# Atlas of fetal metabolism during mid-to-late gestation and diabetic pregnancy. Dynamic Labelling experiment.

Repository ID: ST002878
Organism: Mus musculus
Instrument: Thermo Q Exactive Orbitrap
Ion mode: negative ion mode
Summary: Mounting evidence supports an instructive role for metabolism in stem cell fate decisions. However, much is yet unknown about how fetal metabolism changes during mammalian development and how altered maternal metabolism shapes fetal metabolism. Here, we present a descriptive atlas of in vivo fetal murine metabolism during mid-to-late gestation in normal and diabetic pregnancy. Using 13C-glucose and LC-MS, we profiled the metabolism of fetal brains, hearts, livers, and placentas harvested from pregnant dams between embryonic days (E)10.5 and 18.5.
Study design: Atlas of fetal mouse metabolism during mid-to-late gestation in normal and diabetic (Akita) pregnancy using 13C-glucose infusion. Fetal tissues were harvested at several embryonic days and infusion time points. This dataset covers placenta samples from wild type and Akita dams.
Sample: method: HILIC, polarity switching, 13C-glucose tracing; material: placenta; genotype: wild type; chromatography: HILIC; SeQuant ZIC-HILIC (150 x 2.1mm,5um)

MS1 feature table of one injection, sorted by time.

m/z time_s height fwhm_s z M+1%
166.047 696 1.2e4 37 - -
458.838 696 1.2e4 34 - -
215.091 696 1.1e4 125 - -
178.053 696 9.5e3 34 - -
241.071 696 9.4e3 20 - -
336.898 700 1.1e5 199 - -
146.045 700 1.0e5 17 - -
218.030 700 5.2e4 14 - -
174.040 700 5.1e4 14 - -
204.033 700 2.5e4 13 - -
398.872 700 1.8e4 64 - -
255.880 700 1.3e4 27 - -
178.902 700 1.3e4 34 - -
579.025 703 1.9e5 13 - -
601.007 703 4.5e4 13 - -
176.894 703 2.9e4 159 - -
201.076 703 1.9e4 256 - -
133.990 703 1.6e4 226 - -
313.930 703 1.2e4 27 - -
312.913 703 1.2e4 24 - -
120.995 703 9.2e3 40 - -
246.991 707 3.3e4 16 - -
201.087 707 1.3e4 13 - -
154.952 707 1.2e4 43 - -
345.127 710 7.9e4 19 - -
244.166 710 3.9e4 16 - -
457.601 710 3.2e4 13 - -
367.109 710 2.9e4 13 - -
275.935 710 2.0e4 206 - -
296.008 710 2.0e4 92 - -
461.159 710 1.6e4 226 - -
108.020 710 1.5e4 285 - -
262.144 710 1.4e4 192 - -
145.013 710 1.3e4 16 - -
277.931 710 1.3e4 212 - -
175.060 710 1.2e4 199 - -
97.028 710 1.1e4 47 - -
141.054 710 1.1e4 60 - -
158.081 710 1.1e4 145 - -
387.997 710 1.1e4 56 - -
163.112 710 9.3e3 215 - -
497.064 713 2.0e5 13 1 17
485.197 713 1.3e5 16 1 22
356.185 713 1.2e5 26 1 12
170.081 713 2.8e4 226 - -
201.063 713 2.0e4 13 - -
173.092 713 1.7e4 13 - -
466.999 713 1.6e4 16 - -
527.968 713 1.4e4 26 - -
235.181 713 1.2e4 32 - -
291.054 716 1.4e5 19 - -
95.979 716 1.2e5 1287 - -
353.177 716 9.5e4 13 - -
334.141 716 9.3e4 19 - -
115.919 716 9.0e4 29 - -
357.026 716 7.5e4 26 - -
287.038 716 7.1e4 19 - -
146.094 716 7.0e4 19 - -
251.062 716 7.0e4 19 - -
419.149 716 6.6e4 13 - -
300.055 716 5.9e4 19 - -
143.081 716 5.8e4 19 - -
181.058 716 5.6e4 19 - -
269.072 716 5.4e4 19 - -
374.133 716 5.3e4 23 - -
459.141 716 5.2e4 16 - -
433.143 716 5.1e4 13 - -
427.007 716 5.0e4 19 - -
457.019 716 4.8e4 16 - -
307.028 716 4.2e4 23 - -
223.087 716 4.0e4 19 - -
448.989 716 3.9e4 23 - -
327.031 716 3.7e4 26 - -
440.105 716 3.7e4 23 - -
329.159 716 3.4e4 16 - -
455.126 716 3.3e4 13 - -
267.036 716 3.2e4 19 - -
379.042 716 3.2e4 19 - -
397.039 716 3.2e4 19 - -
141.066 716 3.1e4 19 - -
379.029 716 3.0e4 19 - -
154.061 716 2.7e4 95 - -
343.033 716 2.6e4 16 - -
230.075 716 2.5e4 20 - -
488.981 716 2.4e4 23 - -
199.069 716 2.3e4 16 - -
504.985 716 2.3e4 16 - -
408.997 716 2.3e4 16 - -
225.082 716 2.2e4 16 - -
525.113 716 2.2e4 13 - -
301.065 716 2.2e4 13 - -
205.076 716 2.1e4 13 - -
363.026 716 2.0e4 16 - -
365.015 716 2.0e4 19 - -
389.023 716 2.0e4 13 - -
345.059 716 1.9e4 13 - -
263.080 716 1.9e4 13 - -
351.182 716 1.9e4 13 - -
475.115 716 1.8e4 13 - -
386.181 716 1.8e4 186 - -
476.143 716 1.7e4 16 - -
165.063 716 1.7e4 13 - -
308.098 716 1.6e4 16 - -
263.067 716 1.6e4 19 - -
482.973 716 1.6e4 16 - -
560.949 716 1.5e4 13 - -
479.000 716 1.5e4 16 - -
226.108 716 1.5e4 203 - -
114.935 716 1.4e4 268 - -
85.998 716 1.2e4 75 - -
582.931 716 1.2e4 16 - -
328.155 716 9.9e3 20 - -
181.086 716 9.4e3 75 - -
203.056 719 6.9e4 26 - -
337.185 719 4.3e4 33 - -
373.000 719 3.8e4 23 - -
194.090 719 3.4e4 33 - -
132.922 719 2.1e4 329 - -
205.053 719 2.0e4 20 - -
397.018 719 2.0e4 26 - -
303.012 719 1.6e4 16 - -
480.097 719 1.5e4 19 - -
269.102 719 1.4e4 222 - -
241.085 719 1.3e4 16 - -
183.101 719 1.1e4 46 - -
151.075 719 9.7e3 29 - -
257.924 723 4.9e4 206 - -
229.079 723 2.7e4 36 - -
196.909 723 2.1e4 149 - -
255.039 723 1.5e4 73 - -
408.890 723 1.4e4 35 - -
412.992 723 1.3e4 19 - -
96.987 723 1.3e4 29 - -
239.059 723 1.2e4 212 - -
221.081 723 1.0e4 36 - -
258.920 726 1.8e5 226 - -
210.085 726 2.0e4 29 - -
470.007 726 1.7e4 206 - -
127.947 726 1.6e4 186 - -
136.890 726 1.4e4 39 - -
192.910 729 8.8e4 155 - -
273.883 729 6.4e4 159 - -
180.032 729 1.7e4 262 - -
287.911 729 1.6e4 45 - -
243.087 729 1.2e4 125 - -
236.910 729 1.2e4 129 - -
117.927 732 1.5e5 162 - -
118.926 732 3.9e4 159 - -
166.060 732 1.9e4 32 - -
149.059 732 1.3e4 26 - -
154.952 732 1.2e4 78 - -
341.191 736 1.2e5 19 - -
233.923 736 1.0e5 189 - -
134.893 736 3.6e4 52 - -
476.995 736 1.6e4 16 - -
172.964 736 1.6e4 23 - -
261.067 736 1.5e4 278 - -
440.871 736 1.2e4 125 - -
120.044 736 1.1e4 149 - -
338.895 736 1.1e4 109 - -
229.071 736 1.0e4 42 - -
167.943 736 9.5e3 156 - -
362.147 739 9.0e4 19 - -
234.921 739 6.4e4 189 - -
279.068 739 3.9e4 19 - -
341.042 739 3.4e4 22 - -
485.025 739 3.4e4 19 - -
251.052 739 3.4e4 19 - -
365.191 739 2.8e4 19 - -
455.013 739 2.8e4 19 - -
194.033 739 2.7e4 13 - -
136.935 739 2.6e4 203 - -
173.095 739 2.6e4 13 - -
233.059 739 1.7e4 13 - -
284.023 739 1.3e4 133 - -
391.033 739 1.2e4 23 - -
125.059 739 1.2e4 169 - -
384.191 742 1.2e5 19 1 17
156.077 742 1.2e5 19 - -
301.050 742 1.2e5 19 - -
293.063 742 1.1e5 19 - -
391.179 742 7.7e4 16 - -
211.059 742 6.3e4 19 - -
231.062 742 5.7e4 19 - -
343.062 742 5.1e4 148 - -
174.101 742 4.6e4 19 - -
315.044 742 4.4e4 19 - -
317.024 742 4.2e4 19 - -
384.129 742 4.2e4 19 - -
413.161 742 3.4e4 13 - -
284.071 742 3.0e4 19 - -
337.026 742 2.3e4 19 - -
407.047 742 2.2e4 13 - -
271.081 742 2.0e4 13 - -
246.056 742 2.0e4 65 - -
407.014 742 1.9e4 13 - -
199.953 742 1.7e4 239 - -
355.055 742 1.6e4 16 - -
424.121 742 1.5e4 16 - -
357.016 742 1.5e4 13 - -
